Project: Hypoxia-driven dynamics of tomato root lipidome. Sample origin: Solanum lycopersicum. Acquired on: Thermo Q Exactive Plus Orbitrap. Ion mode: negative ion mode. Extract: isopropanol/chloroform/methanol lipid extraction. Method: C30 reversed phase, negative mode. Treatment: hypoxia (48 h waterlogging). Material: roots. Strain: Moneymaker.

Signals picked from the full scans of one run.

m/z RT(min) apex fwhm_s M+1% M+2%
217.8651 0.06 2.3e5 6 - -
207.8362 0.06 9.6e4 6 - -
179.8915 0.09 2.3e5 12 - -
247.8796 0.09 7.8e4 9 - -
255.9142 0.09 5.8e4 14 - -
358.8261 0.14 8.4e4 20 38 -
417.8759 0.19 5.3e5 23 39 -
115.8783 0.28 1.1e5 18 - -
159.9381 0.28 6.2e4 39 - -
335.9123 0.31 1.1e5 32 - -
160.9345 0.37 2.1e5 42 - -
116.9237 0.42 7.6e4 12 - -
115.9608 0.44 1.0e5 18 - -
144.9801 0.44 6.8e4 16 - -
144.9164 0.51 9.2e4 23 - -
100.9246 0.57 3.8e5 17 - -
144.9296 0.57 8.0e4 4 - -
131.9144 0.68 2.4e5 14 - -
160.8917 0.69 6.4e4 34 - -
154.9732 0.73 1.0e5 23 - -
342.8551 0.76 2.4e5 18 - -
162.8924 0.77 9.3e4 28 - -
343.8523 0.77 7.1e4 21 27 -
146.9223 0.79 3.0e5 38 - -
341.8574 0.79 1.8e5 26 - -
340.8598 0.79 9.2e4 24 - -
332.8266 0.79 7.7e4 16 - -
222.8779 0.79 7.2e4 24 - -
117.9178 0.82 5.7e5 15 - -
132.8990 0.82 4.9e5 4 - -
137.8907 0.82 3.7e5 9 - -
165.8935 0.82 3.5e5 4 - -
115.8782 0.82 1.1e5 13 - -
173.8683 0.85 1.7e5 9 - -
365.0183 0.87 5.7e5 6 - -
112.9450 0.87 4.9e5 12 - -
302.8357 0.87 4.9e5 6 - -
384.9358 0.87 4.8e5 6 - -
358.0831 0.87 4.7e5 12 - -
332.9222 0.87 4.4e5 8 - -
314.8617 0.87 4.3e5 10 - -
112.9884 0.87 4.2e5 12 - -
321.1460 0.87 4.2e5 11 - -
280.8271 0.87 3.9e5 6 - -
390.8808 0.87 3.8e5 8 - -
226.8160 0.87 3.6e5 6 - -
268.0313 0.87 3.0e5 8 - -
332.9922 0.87 3.0e5 12 - -
236.8449 0.87 2.9e5 6 - -
221.0299 0.87 2.6e5 11 - -
659.2166 0.87 2.5e5 8 - -
370.8232 0.87 2.4e5 6 - -
273.0384 0.87 2.4e5 6 - -
168.8567 0.87 2.1e5 6 - -
134.8637 0.87 2.0e5 8 - -
284.9618 0.87 1.9e5 6 - -
139.0059 0.87 1.5e5 6 - -
112.9897 0.87 1.4e5 9 - -
173.0447 0.87 1.2e5 19 - -
408.2032 0.87 1.2e5 11 - -
212.8390 0.90 5.7e5 6 - -
337.0781 0.90 5.5e5 8 - -
152.9950 0.90 5.5e5 13 - -
244.8768 0.90 5.5e5 8 - -
237.0251 0.90 5.4e5 9 - -
354.8494 0.90 5.2e5 6 - -
346.8175 0.90 5.1e5 6 - -
261.1345 0.90 5.1e5 12 - -
459.1643 0.90 5.0e5 8 - -
284.7751 0.90 4.9e5 6 - -
247.0460 0.90 4.9e5 8 - -
474.1771 0.90 4.9e5 14 40 -
299.0905 0.90 4.7e5 9 - -
304.8328 0.90 4.6e5 9 - -
356.8464 0.90 4.5e5 6 - -
309.1196 0.90 4.5e5 12 - -
366.8749 0.90 4.4e5 6 - -
120.9264 0.90 4.2e5 9 - -
318.0906 0.90 4.1e5 8 - -
294.8039 0.90 4.1e5 6 - -
329.0880 0.90 4.1e5 12 - -
256.9028 0.90 4.0e5 6 - -
380.8520 0.90 4.0e5 6 - -
222.8678 0.90 3.9e5 6 - -
385.1145 0.90 3.9e5 9 - -
127.0365 0.90 3.8e5 11 - -
246.8740 0.90 3.7e5 8 - -
442.8939 0.90 3.7e5 6 - -
464.1482 0.90 3.5e5 6 - -
350.0510 0.90 3.4e5 6 - -
115.0023 0.90 3.4e5 22 - -
421.0909 0.90 3.3e5 6 - -
217.0296 0.90 3.1e5 8 - -
186.9175 0.90 3.0e5 8 - -
417.1537 0.90 3.0e5 8 - -
232.8968 0.90 2.9e5 6 - -
292.8069 0.90 2.9e5 6 - -
282.7780 0.90 2.9e5 6 - -
119.9457 0.90 2.9e5 6 - -
344.8204 0.90 2.8e5 6 - -
234.8479 0.90 2.8e5 8 - -
172.0243 0.90 2.8e5 11 - -
255.0277 0.90 2.7e5 9 - -
372.8202 0.90 2.7e5 6 - -
243.0640 0.90 2.7e5 8 - -
510.1538 0.90 2.6e5 6 - -
224.8189 0.90 2.6e5 6 - -
324.8904 0.90 2.6e5 8 - -
301.0714 0.90 2.4e5 11 - -
382.8490 0.90 2.4e5 6 - -
350.0982 0.90 2.4e5 6 - -
361.0698 0.90 2.4e5 6 - -
302.0665 0.90 2.4e5 6 - -
421.1641 0.90 2.4e5 8 - -
357.1210 0.90 2.3e5 9 - -
400.9096 0.90 2.2e5 6 - -
166.8597 0.90 2.2e5 6 - -
440.8075 0.90 2.1e5 6 - -
423.1222 0.90 2.1e5 8 - -
312.0952 0.90 2.1e5 6 - -
189.0034 0.90 2.0e5 6 - -
364.0961 0.90 2.0e5 8 - -
601.2271 0.90 2.0e5 6 - -
559.2168 0.90 1.9e5 8 - -
365.1091 0.90 1.9e5 9 - -
203.0556 0.90 1.7e5 13 - -
525.2476 0.90 1.7e5 8 - -
458.8683 0.90 1.7e5 6 - -
228.0092 0.90 1.6e5 6 - -
248.0929 0.90 1.6e5 9 - -
431.1923 0.90 1.6e5 9 - -
309.0468 0.90 1.5e5 6 - -
535.2763 0.90 1.4e5 9 - -
507.1272 0.90 1.4e5 6 - -
297.1112 0.90 1.4e5 6 - -
301.0875 0.90 1.3e5 6 - -
267.0279 0.92 6.0e5 9 - -
226.0120 0.92 4.4e5 8 - -
469.1936 0.92 4.1e5 12 - -
132.8667 0.92 4.0e5 11 - -
242.0244 0.92 3.9e5 9 - -
179.0554 0.92 3.5e5 12 - -
159.0289 0.92 3.1e5 14 - -
231.0507 0.92 2.6e5 9 - -
448.8395 0.92 2.0e5 6 - -
112.9876 0.92 1.9e5 8 - -
187.0606 0.92 1.6e5 15 - -
251.8853 0.92 1.4e5 9 - -
162.8415 0.92 1.2e5 8 - -
257.0878 0.92 1.1e5 6 - -
131.0337 0.95 5.5e5 16 - -
249.0616 0.95 4.0e5 11 - -
250.0568 0.95 3.1e5 9 - -
397.1276 0.95 2.2e5 8 - -
259.0227 0.95 2.0e5 8 - -
183.8972 0.95 2.0e5 12 - -
365.1379 0.95 1.5e5 9 - -
265.0566 0.95 1.5e5 9 - -
233.1029 0.95 9.8e4 14 - -
117.0180 0.97 5.7e5 16 - -
181.0499 0.97 5.5e5 8 - -
215.0921 0.97 5.5e5 13 - -
287.0023 0.97 5.3e5 9 - -
379.1253 0.97 4.9e5 11 - -
147.0652 0.97 4.8e5 12 - -
225.0613 0.97 4.7e5 14 - -
203.0920 0.97 4.4e5 8 - -
130.9430 0.97 4.3e5 9 - -
295.0674 0.97 4.3e5 8 - -
255.0911 0.97 4.2e5 8 - -
269.1068 0.97 4.1e5 8 - -
213.0765 0.97 3.8e5 16 - -
423.0910 0.97 3.8e5 12 - -
189.0762 0.97 3.3e5 9 - -
145.0397 0.97 3.1e5 8 - -
281.1063 0.97 3.1e5 6 - -
231.0872 0.97 3.1e5 17 - -
223.0740 0.97 3.0e5 6 - -
329.1187 0.97 2.9e5 8 - -
407.1562 0.97 2.9e5 11 - -
417.2138 0.97 2.7e5 11 - -
167.0341 0.97 2.7e5 11 - -
521.1246 0.97 2.5e5 11 - -
261.9143 0.97 2.1e5 17 - -
268.0596 0.97 2.1e5 8 - -
161.0445 0.97 1.9e5 16 - -
403.1977 0.97 1.7e5 11 - -
247.1187 0.97 1.7e5 14 - -
154.0136 0.97 1.7e5 16 - -
260.9165 0.97 1.6e5 18 - -
101.0230 0.97 1.6e5 17 - -
113.0595 0.97 1.5e5 14 - -
447.1872 0.97 1.4e5 12 - -
127.0752 0.97 1.3e5 14 - -
167.0705 0.97 1.3e5 11 - -
157.0860 1.00 5.9e5 11 - -
214.1081 1.00 5.8e5 8 - -
179.0342 1.00 5.7e5 9 - -
523.2032 1.00 5.6e5 6 - -
117.0544 1.00 5.5e5 9 - -
328.1188 1.00 5.4e5 12 - -
217.1078 1.00 5.3e5 11 - -
257.1395 1.00 5.0e5 11 - -
149.0234 1.00 4.8e5 11 - -
175.0968 1.00 4.7e5 8 - -
177.0549 1.00 4.7e5 6 - -
388.2108 1.00 4.3e5 9 - -
201.0763 1.00 4.1e5 12 - -
569.2453 1.00 4.0e5 9 31 -
271.1554 1.00 3.9e5 8 - -
479.2138 1.00 3.8e5 8 - -
147.0440 1.00 3.6e5 11 - -
227.0711 1.00 3.6e5 8 - -
239.0925 1.00 3.6e5 8 - -
257.1032 1.00 3.5e5 9 - -
229.1079 1.00 3.4e5 13 - -
265.1198 1.00 3.4e5 9 - -
394.1871 1.00 3.3e5 14 - -
225.1130 1.00 3.3e5 11 - -
583.2607 1.00 3.3e5 8 - -
209.0816 1.00 3.2e5 8 - -
165.0548 1.00 3.2e5 8 - -
245.1394 1.00 3.0e5 17 - -
241.1080 1.00 3.0e5 11 - -
143.0703 1.00 3.0e5 17 - -
343.2130 1.00 3.0e5 13 - -
358.1302 1.00 3.0e5 12 - -
214.1445 1.00 3.0e5 11 - -
467.2138 1.00 3.0e5 8 - -
283.1182 1.00 2.9e5 14 - -
357.1923 1.00 2.8e5 13 - -
315.1456 1.00 2.8e5 13 - -
279.1271 1.00 2.8e5 11 - -
207.0505 1.00 2.6e5 19 - -
207.0657 1.00 2.6e5 10 - -
415.1974 1.00 2.6e5 11 - -
161.0810 1.00 2.6e5 8 - -
273.1347 1.00 2.5e5 13 - -
253.0929 1.00 2.5e5 9 - -
427.1827 1.00 2.4e5 12 - -
103.0387 1.00 2.3e5 20 - -
285.1709 1.00 2.3e5 14 - -
231.1236 1.00 2.3e5 11 - -
279.1353 1.00 2.3e5 11 - -
291.1356 1.00 2.3e5 8 - -
224.0926 1.00 2.3e5 11 - -
325.1659 1.00 2.2e5 16 - -
517.1565 1.00 2.2e5 12 - -
323.1507 1.00 2.2e5 8 - -
323.0988 1.00 2.1e5 8 - -
259.1189 1.00 2.1e5 13 - -
157.0107 1.00 2.1e5 11 - -
155.0704 1.00 2.0e5 11 - -
245.1030 1.00 2.0e5 6 - -
433.1506 1.00 2.0e5 13 - -
343.1403 1.00 2.0e5 10 - -
309.0983 1.00 1.9e5 11 - -
353.1977 1.00 1.8e5 13 - -
301.1295 1.00 1.7e5 11 - -
193.0500 1.00 1.7e5 11 - -
183.0655 1.00 1.6e5 17 - -
464.2292 1.00 1.6e5 11 - -
295.1402 1.00 1.6e5 8 - -
297.1346 1.00 1.6e5 13 - -
155.1068 1.00 1.5e5 6 - -
181.0246 1.00 1.5e5 11 - -
625.2717 1.00 1.5e5 6 - -
169.0498 1.00 1.5e5 16 - -
267.0876 1.00 1.4e5 8 - -
379.1611 1.00 1.3e5 8 - -
193.0345 1.00 1.3e5 40 - -
102.0546 1.03 5.5e5 8 - -
213.1128 1.03 5.3e5 10 - -
425.1821 1.03 5.3e5 10 - -
135.0287 1.03 4.7e5 14 - -
197.0813 1.03 4.4e5 13 - -
311.1867 1.03 3.9e5 13 - -
183.1019 1.03 3.5e5 11 - -
493.2293 1.03 3.5e5 8 - -
232.0436 1.03 3.4e5 11 - -
179.0278 1.03 3.4e5 6 - -
611.2557 1.03 3.3e5 13 - -
497.2245 1.03 3.2e5 6 - -
231.1600 1.03 3.2e5 8 - -
279.1603 1.03 3.1e5 13 - -
167.1069 1.03 3.1e5 8 - -
305.1184 1.03 2.9e5 10 - -
156.0656 1.03 2.6e5 6 - -
353.1609 1.03 2.5e5 10 - -
181.0863 1.03 2.5e5 10 - -
238.0720 1.03 2.3e5 13 - -
327.1816 1.03 2.3e5 11 - -
118.0497 1.03 2.2e5 6 - -
311.1504 1.03 2.1e5 13 - -
334.1304 1.03 1.9e5 6 - -
118.0285 1.03 1.7e5 6 - -
153.0911 1.03 1.7e5 11 - -
259.1553 1.03 1.6e5 16 - -
150.0009 1.05 4.6e5 10 - -
305.0129 1.05 3.1e5 16 - -
130.0861 1.05 2.3e5 10 - -
303.1451 1.05 2.1e5 16 - -
329.1334 1.05 2.1e5 10 - -
385.1881 1.05 2.0e5 8 - -
217.1441 1.05 1.9e5 14 - -
261.0981 1.05 1.7e5 8 - -
318.1642 1.08 3.4e5 10 - -
152.0343 1.08 2.6e5 10 - -
120.0112 1.08 2.2e5 10 - -
242.1478 1.08 1.3e5 11 - -
291.0701 1.08 8.9e4 6 - -
383.2080 1.08 7.5e4 8 - -
229.1443 1.11 4.7e5 19 - -
333.1709 1.11 4.0e5 10 - -
185.1176 1.11 3.2e5 14 - -
615.2822 1.11 2.7e5 6 - -
471.2239 1.11 2.0e5 8 - -
321.1710 1.11 2.0e5 11 - -
288.1536 1.11 1.7e5 10 - -
166.0501 1.11 1.5e5 14 - -
298.1744 1.11 1.5e5 10 - -
647.3445 1.11 1.0e5 6 - -
337.2025 1.11 6.4e4 11 - -
243.1601 1.13 4.3e5 14 - -
337.1273 1.13 4.1e5 10 - -
199.1334 1.13 3.8e5 13 - -
456.1878 1.13 3.7e5 10 - -
551.1803 1.13 3.1e5 8 - -
346.2027 1.13 2.8e5 5 - -
174.0399 1.13 2.5e5 10 - -
421.2081 1.13 2.2e5 6 - -
539.1222 1.13 2.1e5 6 - -
164.0708 1.13 1.7e5 6 - -
392.2081 1.13 1.4e5 6 - -
197.1541 1.13 1.3e5 6 - -
128.0341 1.13 1.2e5 14 - -
438.2134 1.13 1.2e5 8 - -
207.1022 1.13 1.1e5 14 - -
313.2024 1.13 8.3e4 14 - -
661.3597 1.16 5.8e5 6 - -
295.1553 1.16 5.5e5 14 - -
299.1501 1.16 5.1e5 16 14 -
319.1763 1.16 4.6e5 6 - -
617.2818 1.16 3.8e5 10 - -
340.2131 1.16 3.4e5 10 - -
315.1816 1.16 3.4e5 16 - -
394.2965 1.16 3.2e5 11 - -
296.1505 1.16 2.9e5 11 - -
211.1336 1.16 2.9e5 11 - -
101.0593 1.16 2.4e5 18 - -
307.1916 1.16 2.2e5 17 - -
329.1972 1.16 2.2e5 13 - -
285.2073 1.16 2.2e5 13 - -
283.1917 1.16 2.2e5 8 - -
281.1760 1.16 2.1e5 11 - -
269.1759 1.16 1.9e5 14 - -
268.1559 1.16 1.9e5 6 - -
318.1922 1.16 1.8e5 10 - -
152.0706 1.16 1.7e5 6 - -
314.1612 1.16 1.7e5 8 - -
423.1639 1.16 1.7e5 10 - -
305.1761 1.16 1.6e5 14 - -
209.1541 1.16 1.6e5 13 - -
197.1177 1.16 1.5e5 13 - -
413.1429 1.16 1.5e5 8 - -
557.1244 1.16 1.5e5 6 - -
287.2230 1.16 1.4e5 13 - -
213.1492 1.16 1.4e5 13 - -
339.2178 1.16 1.3e5 11 - -
352.2130 1.16 1.2e5 8 - -
323.2231 1.16 1.1e5 11 - -
338.2341 1.16 1.1e5 8 - -
134.8638 1.16 1.1e5 11 - -
304.0612 1.16 1.0e5 13 - -
183.8972 1.16 6.8e4 21 - -
438.0990 1.19 5.2e5 10 - -
225.1492 1.19 4.3e5 11 - -
201.1490 1.19 4.1e5 13 - -
397.1481 1.19 3.6e5 13 19 -
795.2752 1.19 3.4e5 8 - -
331.1497 1.19 3.2e5 5 - -
399.2027 1.19 2.9e5 6 - -
263.1653 1.19 2.6e5 8 - -
257.1758 1.19 2.5e5 10 - -
357.2286 1.19 2.5e5 8 - -
224.0925 1.19 2.3e5 6 - -
392.0937 1.19 2.3e5 6 - -
367.0856 1.19 2.1e5 10 - -
207.1386 1.19 2.0e5 10 - -
313.2387 1.19 1.9e5 18 - -
361.1330 1.19 1.8e5 13 - -
749.2850 1.19 1.7e5 6 - -
337.1660 1.19 1.6e5 13 - -
379.2156 1.19 1.5e5 8 - -
395.2440 1.19 1.5e5 11 - -
259.1107 1.19 1.2e5 8 - -
235.1338 1.19 1.0e5 11 - -
177.0912 1.19 8.8e4 8 - -
297.2073 1.19 7.4e4 10 - -
382.2391 1.21 5.1e5 6 29 -
